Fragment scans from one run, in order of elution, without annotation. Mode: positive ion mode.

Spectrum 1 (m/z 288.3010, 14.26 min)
strong (>30%): 106.0915 88.0807 70.0701
medium (5-30%): 270.2825 251.0063 250.9711 233.9842 192.9834 179.0058
weak (<5%): 271.2859 203.0090 171.0793 86.0623 68.0549

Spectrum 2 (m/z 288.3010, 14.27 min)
strong (>30%): 288.2987 106.0913 88.0799 70.0675
medium (5-30%): 271.2935 252.9548 248.9937 220.9644 205.0214 194.9987 183.1714 178.9689 133.0176 85.1053

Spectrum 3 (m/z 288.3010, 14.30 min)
strong (>30%): 288.2988 248.9951 106.0897 88.0804 70.0679
medium (5-30%): 270.2896 252.9638 250.9772 222.9436 195.0053 178.9701 102.0969 86.0649 71.0726

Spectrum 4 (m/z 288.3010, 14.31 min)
strong (>30%): 248.9972 106.0912 88.0793
medium (5-30%): 288.2991 270.3013 257.1386 250.9763 250.0032 249.1391 203.0069 147.0464 102.0938 100.1109 70.0679

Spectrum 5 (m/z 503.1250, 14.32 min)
strong (>30%): 326.9767 282.0639 281.0590 265.0293 147.0701
medium (5-30%): 328.9733 327.9744 283.0661 283.0396 266.0355 248.9995 221.0861 149.0502 73.0502

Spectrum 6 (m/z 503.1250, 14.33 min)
strong (>30%): 326.9776 281.0600 265.0315 149.0509 147.0723
medium (5-30%): 328.9702 327.9766 326.9605 283.0638 282.0625 266.0308 249.0001 222.0912 73.0493

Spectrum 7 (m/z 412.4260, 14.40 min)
strong (>30%): 230.2562
medium (5-30%): 231.2593 227.2085 212.2455
weak (<5%): 213.2481

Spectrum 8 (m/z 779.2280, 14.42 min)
strong (>30%): 779.2283
weak (<5%): 777.5994 765.9834 559.1514 358.0703 357.0796 356.0818 354.0113 342.0268 264.2746 252.2738 225.0739 176.2068 135.1210

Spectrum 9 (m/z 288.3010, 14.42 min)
strong (>30%): 288.2994 106.0907 88.0797 70.0693
medium (5-30%): 270.2960 250.9775 244.2758 178.9658 102.0973 97.0473 89.0900 71.0928 71.0592
weak (<5%): 244.2895

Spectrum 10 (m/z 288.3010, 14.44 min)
strong (>30%): 288.2996 106.0906 88.0798 70.0685
medium (5-30%): 270.2802 244.2721 206.0211 102.0956 89.0817 85.1093 71.0891
weak (<5%): 240.9407 105.0755 71.0723

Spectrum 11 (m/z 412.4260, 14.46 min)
strong (>30%): 230.2561
medium (5-30%): 231.2588 227.2098 212.2447
weak (<5%): 213.2490

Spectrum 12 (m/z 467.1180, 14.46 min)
strong (>30%): 467.1171
medium (5-30%): 298.3213
weak (<5%): 429.9473 408.4293 299.3204 270.2882 268.0670 240.2515 240.2404 230.2637 226.2209 200.2434 161.1454 90.0558

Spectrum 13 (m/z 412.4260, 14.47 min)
strong (>30%): 230.2559
medium (5-30%): 231.2598 227.2090 212.2446

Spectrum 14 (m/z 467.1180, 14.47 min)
strong (>30%): 467.1139
medium (5-30%): 298.3126
weak (<5%): 450.4753 354.2535 315.7459 299.3239 284.2689 270.2806 228.2739 200.2457 158.1616 107.0921 88.0805 72.0497

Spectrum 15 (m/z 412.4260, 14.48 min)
strong (>30%): 230.2559
medium (5-30%): 231.2586 227.2082 212.2454

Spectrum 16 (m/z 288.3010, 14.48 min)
strong (>30%): 288.2988 106.0916 88.0801 70.0694
medium (5-30%): 270.2815 252.9536 250.9804 194.9715 107.0545 102.0960 90.0823 85.1067 71.0881 71.0735

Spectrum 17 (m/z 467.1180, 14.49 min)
strong (>30%): 467.1160
medium (5-30%): 298.3221
weak (<5%): 347.0602 340.2185 312.3430 312.2149 299.3351 271.2907 271.2566 230.2565 228.2784 226.1632 116.1070 111.1183

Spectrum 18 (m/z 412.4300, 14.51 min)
strong (>30%): 230.2556
medium (5-30%): 231.2589 227.2090 212.2443
weak (<5%): 116.0581

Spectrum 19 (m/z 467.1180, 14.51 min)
strong (>30%): 467.1155
medium (5-30%): 298.3192
weak (<5%): 326.3465 299.3164 270.2853 209.0330 202.2547 169.1005 127.0400 112.0651 111.0843 102.0943 97.0872 95.0872

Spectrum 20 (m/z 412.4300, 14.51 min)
strong (>30%): 230.2560 212.2456
medium (5-30%): 231.2605 227.2073 116.0573 88.0257

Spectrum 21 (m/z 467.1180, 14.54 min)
strong (>30%): 454.3341 380.2385 299.3239 298.3343 282.3232 271.2938 270.2886 255.9645 200.2510 200.2381 170.0689 149.1519 111.1221 88.0836

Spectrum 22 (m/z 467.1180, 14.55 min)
strong (>30%): 467.1198 298.3156
medium (5-30%): 438.0838 437.2237 291.1649 271.2920 270.2922 242.1047 200.2455 198.2271 174.1455 170.1890 156.0873 121.1014

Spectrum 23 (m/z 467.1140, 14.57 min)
strong (>30%): 467.1085 298.3217
medium (5-30%): 301.3142 299.3132 270.2958 242.2282 234.0046 215.2235 214.2179 201.2443 200.2433 130.1311 117.1160 116.1143

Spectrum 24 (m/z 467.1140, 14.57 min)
strong (>30%): 467.1194 298.3144 200.2421 107.0891
medium (5-30%): 453.3471 329.1948 308.0045 292.1656 269.1509 265.7953 256.2673 173.1317 160.1318 130.1247

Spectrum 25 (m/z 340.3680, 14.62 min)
strong (>30%): 340.3666 102.0959
medium (5-30%): 228.2428 168.9035 148.0280 135.1211 131.0821 116.1106 109.1071 97.0678 95.0887 89.0838 88.0814 69.0735

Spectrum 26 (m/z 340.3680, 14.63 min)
strong (>30%): 340.3697 102.0970 88.0798
medium (5-30%): 283.0703 186.1930 143.1028 116.1143 114.0977 107.0902 100.1246 95.0878 83.0924 74.0615 71.0898

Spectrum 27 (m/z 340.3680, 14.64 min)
strong (>30%): 340.3675 102.0969
medium (5-30%): 333.9521 116.0577 100.0801 95.0869 93.0735 88.0803 85.1027 81.0756
weak (<5%): 158.1617 154.0703 84.0867 79.0586

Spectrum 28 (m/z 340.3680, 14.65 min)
strong (>30%): 340.3681 88.0801
medium (5-30%): 252.1293 214.2294 200.2087 144.1376 111.0841 102.0969 97.1047 97.0647 83.0897 74.0638 70.0712 69.0716

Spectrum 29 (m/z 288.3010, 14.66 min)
strong (>30%): 288.2971 106.0932 88.0800
medium (5-30%): 252.9602 248.9984 244.2748 207.0003 177.1573 102.0932 85.1063 71.0883 70.0690
weak (<5%): 242.1344

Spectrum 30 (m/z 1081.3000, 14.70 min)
strong (>30%): 1081.2906
medium (5-30%): 1079.2897

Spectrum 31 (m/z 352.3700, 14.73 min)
strong (>30%): 352.3685
medium (5-30%): 86.1008
weak (<5%): 156.1445 140.1142 112.0806 87.1028 84.0860

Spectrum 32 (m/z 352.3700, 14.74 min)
strong (>30%): 352.3682
medium (5-30%): 86.1006
weak (<5%): 156.1458 140.1081 112.0792 84.0847

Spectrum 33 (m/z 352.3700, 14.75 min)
strong (>30%): 352.3677
medium (5-30%): 86.1009
weak (<5%): 156.1445 142.1301 140.1127 87.1048

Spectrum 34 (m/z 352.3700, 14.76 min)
strong (>30%): 352.3681
medium (5-30%): 86.1010
weak (<5%): 156.1441 142.1279 87.1040 69.0739

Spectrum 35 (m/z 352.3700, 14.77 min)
strong (>30%): 352.3682
medium (5-30%): 86.1012
weak (<5%): 270.0710 156.1448 142.1307 140.1120 87.1054

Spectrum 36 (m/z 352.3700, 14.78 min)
strong (>30%): 352.3680
medium (5-30%): 86.1006
weak (<5%): 156.1427 142.1304 140.1153 87.1056 81.0707

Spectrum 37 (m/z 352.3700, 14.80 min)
strong (>30%): 352.3690 86.1004
weak (<5%): 268.9959 213.0133 212.0127 170.9851 156.1423 142.1290 112.0829 99.0745 95.0859 87.1051 84.0842

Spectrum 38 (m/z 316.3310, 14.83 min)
strong (>30%): 316.3271 106.0930 88.0789
medium (5-30%): 298.3189 264.1587 236.1419 170.1026 153.0227 135.0670 128.0660 122.1106 118.0725 102.0972 70.0703

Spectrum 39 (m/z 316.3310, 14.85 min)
strong (>30%): 106.0909 88.0800 70.0688
medium (5-30%): 296.6741 192.9840 148.0892 107.0961 102.0989 100.9627 98.9617 91.0634 90.0880 85.1078 83.0933

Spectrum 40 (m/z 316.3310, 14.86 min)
strong (>30%): 316.3314 106.0926 102.0935 89.0812 88.0808 70.0690
medium (5-30%): 314.2589 298.3166 267.1314 261.1191 233.2095 172.0080 134.1031 88.0734

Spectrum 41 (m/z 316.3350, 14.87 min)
strong (>30%): 316.3338 106.0916 88.0776
medium (5-30%): 240.2152 91.0592 71.0896 70.0707
weak (<5%): 273.3050 124.9657 102.0943

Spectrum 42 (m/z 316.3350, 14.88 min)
strong (>30%): 106.0916 88.0791
medium (5-30%): 316.3310 299.3275 298.3296 272.2996 236.9633 213.1162 137.9754 107.0927 102.0949 91.0539 89.0823 70.0711

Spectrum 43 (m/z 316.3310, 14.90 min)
strong (>30%): 316.3307 106.0894 88.0804
medium (5-30%): 299.3178 298.3245 254.2935 197.0847 180.9912 162.0835 104.0885 102.0962 91.0574 84.0544 70.0700

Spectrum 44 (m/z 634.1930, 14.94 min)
strong (>30%): 634.1893
weak (<5%): 513.3939 485.9473 447.2870 440.9566 384.9617 73.0459

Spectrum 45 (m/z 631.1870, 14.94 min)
strong (>30%): 631.1905
weak (<5%): 513.3884 269.0103 207.0388

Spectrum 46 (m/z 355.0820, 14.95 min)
strong (>30%): 267.0090 251.9679 250.9786 73.0523
medium (5-30%): 314.3439 268.9931 268.0154 252.9518 251.9808 238.9497 222.9404 116.0564 88.0738 88.0260

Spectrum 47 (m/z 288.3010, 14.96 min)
strong (>30%): 288.2993 106.0900 88.0800 70.0697
medium (5-30%): 250.9707 248.9896 231.1002 178.9722 102.0969 100.9975 89.0824
weak (<5%): 244.2667 118.0861 103.0987

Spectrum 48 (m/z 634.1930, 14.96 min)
strong (>30%): 634.1881
weak (<5%): 597.3338 589.5117 513.3935 503.3170 472.3292 458.3427 265.2821 262.1722 257.0291 159.1205 157.0954 109.1083 95.0888

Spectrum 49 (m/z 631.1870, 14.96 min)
strong (>30%): 631.1902
weak (<5%): 496.1836 359.0768 317.2267 285.0561 270.9961

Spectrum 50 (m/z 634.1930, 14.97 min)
strong (>30%): 634.1873
weak (<5%): 573.3702 566.1187 544.3588 529.6004 513.3928 496.3755 451.4665 431.0894 385.1973 374.3061 330.3412 301.9631 139.0913

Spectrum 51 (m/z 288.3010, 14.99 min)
strong (>30%): 288.2999 106.0904 88.0797 70.0702
medium (5-30%): 250.9837 248.9945 222.9466 221.9052 202.9715 178.9649 144.9648 102.0995 85.1051 71.0908

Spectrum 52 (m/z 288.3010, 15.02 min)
strong (>30%): 288.3003 106.0906 88.0802 70.0685
medium (5-30%): 272.2935 271.3047 271.2867 270.2894 248.9940 178.9676 102.0935 57.0740
weak (<5%): 210.9986 179.0138

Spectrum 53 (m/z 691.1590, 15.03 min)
strong (>30%): 691.1575
weak (<5%): 571.4381 341.0182 281.0614 265.1096 227.0540 209.0334 74.1035

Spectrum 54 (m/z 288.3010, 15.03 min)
strong (>30%): 288.2978 106.0909 88.0803
medium (5-30%): 271.2912 270.2814 248.9945 222.9391 191.0943 178.9693 137.0737 124.0898 107.0871 70.0698
weak (<5%): 151.1299

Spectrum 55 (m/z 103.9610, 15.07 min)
strong (>30%): 93.0624 92.0542 79.0517 66.0489 65.0434
medium (5-30%): 80.0572 77.0419 65.0345

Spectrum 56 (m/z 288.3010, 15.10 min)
strong (>30%): 106.0902 88.0797
medium (5-30%): 270.2907 263.0711 250.9747 206.0252 194.9665 131.0559 108.0823 104.0695 81.0578 71.0906 70.0697
weak (<5%): 270.9561

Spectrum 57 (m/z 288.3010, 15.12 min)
strong (>30%): 106.0900 88.0803
medium (5-30%): 288.3028 250.9731 248.9946 178.0842 124.0922 102.0954 85.1050 71.0884 70.0698 70.0626
weak (<5%): 71.0720 68.0547

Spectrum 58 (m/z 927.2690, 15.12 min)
strong (>30%): 927.2709

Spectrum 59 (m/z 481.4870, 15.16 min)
strong (>30%): 242.2560 240.2410
medium (5-30%): 243.2559 241.2451 88.0797

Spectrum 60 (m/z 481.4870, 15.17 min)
strong (>30%): 240.2407
medium (5-30%): 243.2603 242.2567 241.2440 88.0802
